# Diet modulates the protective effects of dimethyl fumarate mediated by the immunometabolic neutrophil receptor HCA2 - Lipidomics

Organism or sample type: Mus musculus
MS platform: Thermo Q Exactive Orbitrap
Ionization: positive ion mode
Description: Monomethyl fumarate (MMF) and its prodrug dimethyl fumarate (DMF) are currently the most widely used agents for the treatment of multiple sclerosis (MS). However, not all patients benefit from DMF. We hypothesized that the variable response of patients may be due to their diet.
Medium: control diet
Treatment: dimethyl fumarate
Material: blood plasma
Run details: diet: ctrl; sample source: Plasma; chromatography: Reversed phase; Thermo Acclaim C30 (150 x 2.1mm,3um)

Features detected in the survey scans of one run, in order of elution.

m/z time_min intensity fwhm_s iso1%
735.5686 18.04 9.0e5 21 57
954.7880 18.04 4.6e5 20 58
843.6473 18.04 3.1e5 27 -
1007.7840 18.04 1.9e5 12 -
896.7391 18.07 2.0e6 38 -
812.6538 18.07 4.3e5 12 49
1307.2150 18.07 3.7e5 9 97
887.6755 18.07 3.6e5 10 -
953.7921 18.07 2.9e5 18 -
927.7744 18.07 1.9e5 15 -
917.7203 18.10 4.8e6 21 65
891.7034 18.10 3.7e6 13 59
912.7651 18.10 3.3e6 21 65
657.5789 18.10 2.5e6 10 50
886.7497 18.10 2.4e6 13 65
843.7319 18.10 1.2e6 17 52
870.7255 18.10 8.9e5 36 -
699.5948 18.10 7.5e5 11 53
817.6084 18.10 7.0e5 10 64
652.6235 18.10 5.3e5 10 42
933.6947 18.10 5.0e5 21 58
862.7092 18.10 4.5e5 12 55
617.5866 18.10 4.3e5 10 42
907.6793 18.10 3.5e5 13 58
793.6316 18.10 3.4e5 11 -
613.4824 18.10 3.4e5 13 44
928.7714 18.10 3.3e5 15 62
832.7058 18.10 3.0e5 33 46
940.7983 18.10 2.3e5 20 -
846.6943 18.14 3.2e6 22 53
721.5772 18.14 7.4e5 11 51
837.6546 18.14 7.1e5 9 51
1128.8565 18.14 2.6e5 17 68
814.6672 18.14 2.3e5 7 -
711.5682 18.17 1.6e6 19 53
868.6751 18.20 3.1e5 19 -
894.6876 18.20 2.4e5 9 -
872.7096 18.22 2.9e6 21 54
932.7346 18.22 3.0e5 12 54
937.6896 18.22 2.0e5 9 -
